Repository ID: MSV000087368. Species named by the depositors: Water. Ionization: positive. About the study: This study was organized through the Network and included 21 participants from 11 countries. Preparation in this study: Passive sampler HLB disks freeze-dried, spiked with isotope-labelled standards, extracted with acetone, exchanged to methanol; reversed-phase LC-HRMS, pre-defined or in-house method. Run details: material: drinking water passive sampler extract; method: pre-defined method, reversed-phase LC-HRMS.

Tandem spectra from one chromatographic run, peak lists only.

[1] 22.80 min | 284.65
279.0951:63 279.0904:57 266.9988:79 250.9676:49 201.0442:70 201.0402:53 95.0828:54 89.0598:67 89.0572:100 81.0696:42 69.0695:44 67.0521:73 57.0716:66 57.0673:80

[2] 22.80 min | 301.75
255.1054:2 255.0942:2 203.1056:3 203.1016:3 177.0565:9 177.0509:7 164.9210:2 161.0945:100 147.0451:3 146.0713:3 135.0424:59 105.0299:4 91.0527:2 57.0684:3

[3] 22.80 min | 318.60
313.3758:8 313.3708:8 313.3609:12 312.3776:8 312.3627:44 311.1754:10 311.1680:28 311.1605:23 177.0565:8 177.0527:9 162.0992:12 162.0956:9 161.0945:100 135.0424:56

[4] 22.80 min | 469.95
460.1911:16 459.1798:31 457.3376:15 456.3205:34 455.3135:100 444.3214:17 443.3366:60 443.2006:32 441.2994:16 184.8952:17 180.8932:15 164.9210:29 133.0870:18 89.0598:16

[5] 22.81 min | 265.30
257.2646:17 256.2636:100 158.1539:3 116.1062:3 116.1017:3 107.0842:3 102.0928:5 102.0886:8 88.0729:10 74.0576:4 71.0825:4 69.0671:4 57.0684:21 55.0535:3

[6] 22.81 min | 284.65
279.0998:44 279.0951:63 279.0881:61 266.9965:45 250.9698:48 201.0521:60 201.0481:96 201.0422:67 95.0856:51 89.0585:67 69.0671:42 57.0705:100 57.0673:67 55.0525:52

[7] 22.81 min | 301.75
203.1056:3 177.0583:4 177.0509:7 161.0945:100 146.0713:3 146.0645:2 135.0408:49 133.1016:3 133.0984:2 109.0631:2 109.0602:3 91.0527:4 57.0684:5 55.0525:2

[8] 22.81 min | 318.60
313.3658:15 313.3584:7 312.3627:41 312.1692:7 312.1642:5 311.1630:24 177.0546:7 162.0974:10 161.0945:100 146.0713:4 136.0459:7 135.0424:57 60.0775:4 57.0695:5

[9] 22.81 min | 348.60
338.3370:20 327.0810:42 327.0760:36 327.0709:23 327.0658:26 326.9643:25 326.9566:23 324.3271:22 210.1071:100 192.0993:22 192.0935:19 164.9210:22 164.9174:24 98.9836:29

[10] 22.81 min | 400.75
327.0760:41 311.2992:62 311.2943:96 311.2844:41 311.2794:33 283.2639:100 283.2592:72 184.8895:44 184.8837:34 180.8932:31 164.9246:36 164.9192:63 164.9156:55 109.0969:32

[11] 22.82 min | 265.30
257.2671:18 256.2639:100 241.0708:4 158.1505:4 116.1078:4 116.1033:4 102.0901:9 88.0730:14 74.0601:5 74.0565:5 71.0849:5 69.0695:3 57.0684:17 55.0526:3

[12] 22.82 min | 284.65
279.0977:57 279.0907:49 267.0036:31 250.9655:33 201.0443:82 201.0384:67 164.9212:32 121.0992:31 95.0829:31 89.0586:100 83.0829:37 57.0716:35 57.0684:69 57.0663:53

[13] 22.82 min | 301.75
203.1057:3 177.0547:7 177.0510:9 164.9157:2 161.0947:100 147.0435:5 146.0731:3 146.0697:5 135.0425:55 109.0647:2 91.0501:4 69.0684:3 57.0695:3 57.0674:4

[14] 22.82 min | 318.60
313.3686:12 313.3636:11 312.3754:11 312.3654:44 312.3605:50 312.1719:8 311.1657:25 311.1608:34 177.0547:6 162.1011:8 162.0975:14 161.0947:100 135.0425:56 57.0684:9

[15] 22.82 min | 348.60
328.0824:21 327.0864:30 327.0788:48 327.0712:25 326.9696:31 326.9620:35 326.9569:20 210.1134:84 210.1073:100 203.0557:23 192.0975:28 164.9230:26 164.9175:23 109.0984:28

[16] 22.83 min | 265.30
257.2649:12 256.2863:3 256.2639:100 116.1033:3 102.0958:3 102.0887:10 88.0743:13 74.0589:4 71.0861:3 71.0837:4 69.0684:3 69.0660:3 57.0684:16 55.0536:3

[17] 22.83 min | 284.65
279.0977:96 279.0883:57 267.0036:52 266.9990:70 201.0503:83 201.0443:92 201.0384:44 149.0197:47 89.0586:100 81.0671:49 69.0695:75 57.0716:61 57.0684:72 55.0526:44

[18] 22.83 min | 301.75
212.2391:3 203.1077:4 177.0585:8 177.0547:6 177.0510:6 161.0964:100 147.0452:3 146.0697:3 135.0458:47 135.0425:58 91.0515:4 81.0684:3 57.0695:4 57.0674:3

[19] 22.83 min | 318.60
313.3661:13 312.3629:52 312.1645:6 311.1633:22 177.0547:7 162.0975:12 161.0947:100 146.0714:5 136.0476:6 135.0441:58 118.0765:5 89.0572:7 60.0786:4 57.0695:7

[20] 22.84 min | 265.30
257.2670:18 256.2637:100 116.1048:3 102.0900:9 88.0743:14 81.0696:2 74.0589:4 71.0836:5 69.0695:4 69.0672:3 57.0695:16 57.0673:16 57.0652:5 55.0525:3

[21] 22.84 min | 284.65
282.2820:50 279.0928:71 250.9698:61 201.0442:100 201.0382:76 164.9193:56 109.0984:51 89.0572:53 83.0841:59 81.0671:47 69.0660:49 57.0695:91 57.0663:87 55.0525:49

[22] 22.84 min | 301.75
177.0621:3 177.0584:3 177.0528:7 177.0472:4 161.0945:100 147.0417:4 146.0730:3 146.0696:4 135.0424:55 105.0674:3 91.0527:3 91.0501:3 57.0716:3 57.0695:4

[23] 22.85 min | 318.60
313.3734:9 313.3634:12 312.3776:11 312.3652:50 312.3603:50 312.1668:6 311.1656:32 311.1606:25 311.1556:15 177.0528:8 162.0974:11 161.0963:100 135.0424:52 60.0797:8

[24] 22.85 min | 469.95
459.1799:39 456.3236:26 455.3196:84 444.3393:26 443.3337:56 283.1790:64 239.1499:28 180.8952:22 177.1088:34 164.9193:41 149.0213:22 133.0838:91 89.0572:100 85.0987:21

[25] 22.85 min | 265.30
257.2670:16 257.2625:14 256.2637:100 158.1539:3 116.1048:5 109.0984:3 102.0900:12 88.0743:15 83.0828:4 74.0589:4 71.0848:5 69.0672:4 57.0695:18 55.0536:4

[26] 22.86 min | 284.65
282.2183:45 279.0999:45 279.0928:79 279.0834:55 266.9988:51 201.0462:100 164.9229:75 95.0828:46 89.0585:82 81.0683:49 69.0707:58 57.0695:65 57.0673:76 55.0525:50

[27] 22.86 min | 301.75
212.2410:3 203.1016:3 177.0528:9 177.0490:5 164.9193:4 161.1052:13 161.0945:100 135.0441:54 109.0632:3 105.0659:3 91.0501:4 69.0683:3 57.0695:4 57.0673:4

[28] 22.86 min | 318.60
313.3684:12 313.3634:10 313.3585:8 312.3603:64 312.1643:7 311.1705:21 311.1656:25 177.0546:7 162.1028:7 162.0992:10 162.0974:10 161.0945:100 136.0459:9 135.0424:55

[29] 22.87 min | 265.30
257.2738:6 257.2693:12 257.2648:17 257.2603:9 256.2638:100 102.0929:7 102.0901:7 102.0872:7 88.0743:13 74.0589:4 71.0849:5 69.0695:4 57.0674:19 55.0536:4

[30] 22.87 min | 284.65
279.0953:72 279.0883:59 266.9966:100 250.9722:65 250.9655:59 201.0483:86 201.0423:69 164.9157:64 121.0991:49 109.0984:59 89.0585:72 81.0671:53 69.0684:58 57.0684:84

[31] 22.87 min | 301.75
212.2390:3 212.2349:3 177.0566:6 177.0528:9 164.9193:4 161.0946:100 147.0418:3 146.0714:3 135.0441:48 135.0408:47 105.0717:3 91.0528:3 57.0684:4 55.0536:4

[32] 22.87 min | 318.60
313.3660:12 312.3629:48 312.3579:40 312.1694:6 311.1632:25 177.0566:5 177.0510:5 162.0993:10 162.0957:11 161.0964:100 136.0476:5 135.0425:52 60.0797:6 57.0684:5

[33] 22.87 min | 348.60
338.3423:32 328.0797:23 327.0838:59 327.0787:67 327.0736:69 326.9644:40 326.9594:23 210.1113:99 210.1052:100 203.0537:32 192.0975:25 185.0404:22 164.9193:40 69.0672:24

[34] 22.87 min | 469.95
459.1831:38 459.1711:29 457.3379:14 457.3049:12 456.3148:30 455.3167:100 443.3309:50 443.2157:20 443.2038:34 441.3026:12 184.8877:17 180.8896:17 164.9193:34 89.0599:15

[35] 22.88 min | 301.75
203.0997:4 177.0566:6 177.0528:8 164.9175:3 161.0982:86 161.0946:100 146.0731:6 146.0680:4 135.0425:53 133.0984:4 95.0829:3 91.0555:4 69.0695:3 57.0684:5

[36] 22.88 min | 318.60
313.3685:9 313.3635:10 312.3629:41 312.3455:9 311.1780:7 311.1731:14 311.1656:28 311.1582:15 177.0566:9 177.0528:7 162.0993:11 162.0939:7 161.0946:100 135.0425:47

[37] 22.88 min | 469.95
459.1831:36 456.3178:34 455.3197:100 444.3453:17 444.3335:22 443.3339:64 443.2097:38 383.1354:18 283.1767:21 239.1435:20 184.8877:26 164.9193:31 133.0855:26 89.0559:29

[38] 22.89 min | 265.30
257.2648:16 257.2558:5 256.2660:100 256.2615:97 116.1048:5 102.0915:7 102.0886:10 88.0769:10 88.0743:15 74.0565:4 71.0860:5 71.0837:6 57.0684:19 55.0525:5

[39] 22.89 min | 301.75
298.3469:3 255.1033:5 177.0547:6 177.0509:7 164.9211:3 161.0964:100 146.0697:3 135.0425:56 109.0632:3 105.0688:5 105.0660:3 91.0541:3 68.9960:3 57.0684:6

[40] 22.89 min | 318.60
313.3685:13 312.3628:56 312.3455:12 312.3355:5 312.1644:6 311.1631:27 311.1508:8 177.0547:5 162.0957:12 161.0946:100 136.0509:6 135.0408:54 60.0797:8 57.0684:6

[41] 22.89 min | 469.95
459.3124:15 459.1800:35 457.3199:23 456.3147:33 455.3077:100 444.3335:21 444.2003:18 443.3309:70 443.1979:24 180.8895:16 164.9211:30 149.0196:17 133.0838:28 89.0585:26

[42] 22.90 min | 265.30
257.2693:12 256.2638:100 241.0642:3 158.1540:3 116.1078:4 116.1048:4 102.0900:8 102.0872:6 88.0743:14 74.0577:4 71.0825:4 69.0683:4 57.0695:18 55.0536:4

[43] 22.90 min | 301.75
247.1682:4 177.0584:6 177.0528:9 164.9193:3 161.0946:100 147.0401:3 146.0714:4 135.0425:60 109.0603:3 105.0688:4 91.0541:4 81.0671:4 69.0683:4 57.0695:6

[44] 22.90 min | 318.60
313.3734:6 313.3635:9 312.3727:12 312.3628:45 312.3579:40 312.3504:15 311.1656:30 311.1533:9 177.0547:7 162.1011:10 162.0975:11 161.0946:100 135.0408:43 60.0786:6

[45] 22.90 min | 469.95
459.1920:22 459.1710:38 457.3229:18 456.3177:48 455.3137:100 445.3520:17 444.3364:21 443.3368:66 443.1979:33 184.8876:19 180.8933:23 164.9193:33 133.0855:18

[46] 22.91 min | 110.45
93.0434:25 91.0514:57 80.9711:30 79.0524:54 77.0372:63 69.0683:17 67.0521:57 65.0374:59 62.9276:60 59.0720:25 58.0632:100 55.0536:76 55.0494:20 51.0211:32

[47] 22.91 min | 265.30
258.2722:3 257.2670:15 256.2638:100 116.1063:4 116.1033:4 102.0915:8 102.0872:7 88.0743:13 74.0577:5 71.0849:6 69.0672:4 57.0684:19 55.0557:3 55.0525:5

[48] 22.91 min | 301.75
203.1057:4 184.8896:3 177.0528:6 177.0491:7 164.9229:5 161.0964:100 146.0714:4 146.0680:3 135.0408:50 107.0829:4 91.0501:4 67.0521:4 57.0695:3 57.0674:5

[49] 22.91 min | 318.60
313.3735:8 313.3685:11 313.3635:8 313.3586:10 312.3629:51 312.3430:11 312.1669:8 311.1656:26 311.1607:25 177.0547:7 162.0975:11 161.0946:100 135.0425:70 57.0684:8

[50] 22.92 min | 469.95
459.3034:16 459.1801:30 457.3199:18 456.3268:26 456.3118:27 455.3107:100 451.2967:13 444.3394:15 443.3309:41 443.1979:25 184.8877:23 164.9157:36 133.0822:17 89.0572:17

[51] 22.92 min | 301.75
177.0528:8 177.0472:5 164.9211:4 161.0964:100 147.0435:8 146.0748:6 146.0680:4 135.0425:75 95.0856:4 91.0541:4 91.0501:4 57.0705:4 57.0684:5 57.0663:6

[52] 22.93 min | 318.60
313.3610:11 312.3802:7 312.3604:55 312.1669:5 311.1632:33 177.0528:7 162.0957:13 161.0946:100 146.0714:4 136.0443:7 135.0408:59 89.0585:4 60.0797:8 57.0674:6

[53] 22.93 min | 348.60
328.0823:43 327.0837:52 327.0761:88 327.0710:79 326.9670:41 326.9619:48 210.1093:100 210.1052:92 192.0975:32 164.9193:38 164.9157:43 81.0709:32 69.0672:31 57.0663:30

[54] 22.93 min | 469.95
461.1736:14 459.1740:32 457.3319:17 456.3177:29 455.3137:100 444.3305:13 443.3280:32 443.2009:20 443.1802:12 184.8896:17 180.8914:14 164.9211:42 133.0822:21 89.0572:13

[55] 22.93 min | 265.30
257.2650:15 256.2640:100 158.1524:3 116.1064:3 116.1034:4 109.1014:3 102.0887:8 88.0731:10 74.0577:4 71.0837:4 69.0684:4 57.0695:16 55.0536:4 55.0515:3

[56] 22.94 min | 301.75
212.2372:4 203.1059:3 177.0549:15 164.9158:3 161.0965:100 161.0912:71 146.0749:3 146.0698:3 135.0442:50 135.0410:60 109.0633:5 105.0301:5 91.0529:3 57.0674:4

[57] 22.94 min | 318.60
313.3713:8 313.3638:11 313.3589:9 312.3731:18 312.3656:49 312.3607:45 311.1709:18 311.1635:25 162.1012:10 162.0977:11 162.0941:7 161.0948:100 136.0461:8 135.0442:59

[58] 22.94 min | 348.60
340.3572:18 328.0775:21 327.0917:23 327.0790:54 327.0739:61 326.9698:27 326.9648:31 210.1095:100 203.0499:21 192.0996:21 184.8897:20 164.9213:29 164.9177:20 145.0959:20

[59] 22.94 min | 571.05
547.3567:15 531.3916:15 531.2524:16 515.2548:12 415.2611:19 415.2468:13 371.2247:28 327.2034:21 180.8935:13 178.1174:10 177.1090:37 164.9195:13 133.0840:100 89.0613:17

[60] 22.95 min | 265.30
257.2695:13 257.2650:12 256.2842:4 256.2640:100 158.1524:3 116.1064:3 102.0916:6 102.0887:7 88.0731:8 74.0565:3 71.0837:4 69.0684:2 57.0685:15 55.0526:5

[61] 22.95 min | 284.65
279.0956:65 279.0909:64 267.0015:46 250.9679:45 201.0465:67 201.0425:65 164.9195:54 121.1008:51 109.1000:73 89.0573:61 81.0684:53 69.0684:66 57.0685:100 55.0526:99

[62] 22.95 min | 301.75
203.1019:5 177.0586:5 177.0549:11 177.0511:8 164.9177:4 161.0948:100 146.0698:3 135.0442:52 135.0410:50 109.1029:4 105.0675:3 91.0555:4 91.0515:4 57.0695:5

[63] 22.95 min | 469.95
460.1827:15 459.1805:46 457.3444:15 457.3233:16 456.3182:37 455.3112:100 444.3398:21 443.3343:49 443.2013:29 441.2912:19 184.8859:17 180.8954:24 164.9177:33 133.0824:20

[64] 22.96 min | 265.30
257.2760:4 257.2693:14 257.2648:13 256.2682:71 256.2638:100 116.1063:4 107.0843:3 102.0900:7 88.0743:11 71.0849:5 69.0695:3 57.0695:13 57.0674:12 55.0525:4

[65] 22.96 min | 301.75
177.0565:10 177.0528:9 164.9193:4 161.0964:100 161.0928:86 146.0663:4 135.0425:73 133.1001:4 109.0984:4 105.0314:3 91.0541:9 57.0684:5 57.0663:4 55.0515:4

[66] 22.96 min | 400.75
327.0761:40 327.0710:39 312.2934:40 311.2994:71 311.2944:68 283.2736:31 283.2688:84 283.2617:100 184.8876:40 164.9247:32 164.9193:85 121.0991:33 109.0998:32 57.0684:48

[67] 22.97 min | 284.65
282.2797:57 279.0929:92 201.0443:76 109.0984:74 95.0842:49 89.0625:48 89.0585:95 83.0867:63 83.0841:60 81.0671:58 71.0849:55 69.0695:87 57.0684:100 55.0525:79

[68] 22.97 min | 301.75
203.1057:4 177.0584:6 177.0528:10 164.9211:4 164.9175:3 161.0946:100 147.0401:5 146.0714:4 135.0441:54 135.0408:56 107.0480:7 105.0703:4 81.0671:3 57.0663:6

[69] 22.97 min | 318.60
313.3784:5 313.3660:15 312.3653:61 311.1731:16 311.1656:28 311.1508:6 162.1046:7 162.0957:9 161.0964:100 146.0697:5 136.0443:6 135.0425:55 60.0797:6 57.0684:8

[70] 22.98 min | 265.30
257.2783:4 257.2670:15 256.2660:100 158.1522:3 116.1033:5 102.0886:6 95.0842:3 88.0769:7 88.0743:9 74.0589:3 71.0849:4 69.0683:4 57.0695:16 55.0536:5

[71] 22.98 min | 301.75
212.2370:3 184.8876:5 177.0566:7 177.0528:7 164.9193:5 161.0946:100 146.0731:5 146.0697:6 135.0425:62 109.1013:3 105.0717:4 91.0514:10 57.0695:4 55.0515:4

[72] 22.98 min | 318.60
313.3710:12 313.3635:13 312.3703:31 312.3653:47 312.3604:52 312.3256:6 311.1632:23 311.1582:15 177.0510:7 162.0993:11 161.1035:21 161.0964:100 135.0441:51 57.0684:7

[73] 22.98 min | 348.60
340.3568:25 327.0787:70 327.0736:41 326.9670:38 326.9619:32 326.9568:33 210.1194:23 210.1113:75 210.1072:100 203.0517:26 192.0994:24 192.0955:24 164.9193:25 57.0695:23

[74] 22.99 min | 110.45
93.0447:25 93.0420:23 91.0528:54 81.0684:17 80.9723:32 79.0536:45 77.0372:43 67.0521:56 65.0374:49 62.9276:60 59.0709:28 58.0643:100 55.0536:84 51.0221:29

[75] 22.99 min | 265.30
257.2670:14 256.2638:100 241.0686:2 158.1540:3 116.1033:3 102.0900:11 88.0743:14 81.0684:2 74.0577:3 71.0860:4 71.0837:4 69.0683:5 57.0684:16 55.0515:4

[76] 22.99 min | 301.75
212.2349:4 177.0622:3 177.0584:4 177.0547:8 177.0510:8 164.9193:4 161.0946:100 135.0441:42 135.0408:44 109.0984:5 95.0842:3 91.0514:4 57.0705:3 57.0674:6

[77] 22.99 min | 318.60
313.3710:18 313.3635:15 312.3629:67 312.3455:12 312.3331:8 311.1656:34 177.0547:9 177.0491:8 162.0993:11 162.0957:12 161.0946:100 146.0680:8 135.0425:62 60.0786:13

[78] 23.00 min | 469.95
459.1801:27 456.3177:44 455.3197:100 444.3365:19 443.3279:49 443.2038:27 283.1720:20 184.8857:27 180.8896:18 177.1107:16 164.9157:41 133.0822:41 89.0585:34 57.0695:15

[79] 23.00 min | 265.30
257.2694:16 257.2604:10 256.2841:3 256.2616:100 102.0887:8 88.0756:10 88.0730:9 83.0854:3 74.0577:4 71.0837:4 69.0684:4 57.0684:17 57.0663:7 55.0536:4

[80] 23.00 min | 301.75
212.2391:5 177.0547:11 164.9284:4 164.9194:5 161.0964:100 146.0680:4 135.0425:69 111.0425:5 95.0843:5 91.0528:7 81.0697:5 58.0632:4 57.0684:6 57.0663:5

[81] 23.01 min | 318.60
313.3661:16 312.3778:10 312.3629:72 311.1633:31 311.1583:28 177.0529:13 162.0993:13 162.0958:13 161.0964:100 161.0929:95 135.0425:59 60.0808:10 60.0786:14 57.0684:10

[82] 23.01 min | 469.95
460.1794:15 459.1772:37 457.3080:23 456.3119:32 455.3139:100 443.3370:41 443.2128:21 439.3350:14 435.3278:15 184.8858:17 180.8915:14 164.9176:33 133.0855:29 89.0586:18

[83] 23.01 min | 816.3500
781.5021:28 765.5532:28 760.5857:26 738.4797:28 737.4843:34 721.5182:38 693.4553:31 677.4860:40 677.4678:27 658.5108:29 503.3144:32 459.2825:34 177.1089:46 133.0855:100

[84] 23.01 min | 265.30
257.2739:10 257.2671:17 256.2639:100 116.1063:4 116.1033:4 102.0887:6 95.0856:3 88.0743:11 83.0829:3 74.0601:3 71.0837:4 69.0672:4 57.0684:16 55.0526:4

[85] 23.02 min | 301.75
203.1017:4 177.0510:8 177.0473:5 164.9212:9 161.0947:100 147.0452:4 135.0490:18 135.0425:62 107.0829:4 95.0856:5 91.0528:5 57.0706:4 57.0674:6 55.0536:7

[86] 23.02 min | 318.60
313.3686:15 313.3611:13 312.3605:69 312.1695:6 311.1707:17 311.1633:26 177.0566:6 177.0529:7 162.1011:11 161.0947:100 136.0476:6 135.0425:59 89.0586:6 57.0684:9

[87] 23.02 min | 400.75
399.1711:33 393.2974:26 385.2873:25 327.0813:42 327.0762:25 311.3069:31 311.2970:70 311.2896:57 283.2713:33 283.2642:100 184.8839:24 164.9230:33 164.9176:38 133.0871:25

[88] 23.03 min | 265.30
257.2649:17 257.2559:4 256.2639:100 116.1048:4 102.0887:7 95.0843:3 88.0743:11 83.0854:4 71.0861:3 71.0837:4 69.0695:5 57.0695:17 55.0536:5 55.0515:6

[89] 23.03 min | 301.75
203.1057:4 177.0547:7 177.0510:10 164.9175:4 161.0946:100 146.0697:4 135.0441:52 133.0985:4 109.1013:5 91.0541:4 91.0515:3 91.0488:5 57.0706:5 57.0674:4

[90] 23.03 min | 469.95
459.3035:14 459.1862:22 459.1742:26 457.3200:21 456.3179:40 455.3138:100 443.3310:37 443.1980:23 442.2971:15 184.8896:16 164.9193:26 133.0855:23 133.0790:19 89.0572:23

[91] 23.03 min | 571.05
559.2834:28 547.3661:34 547.2282:26 531.3815:29 531.2618:30 531.2391:31 519.1718:32 371.2299:29 327.2006:30 184.8877:28 177.1089:32 164.9193:44 133.0823:100 89.0599:34
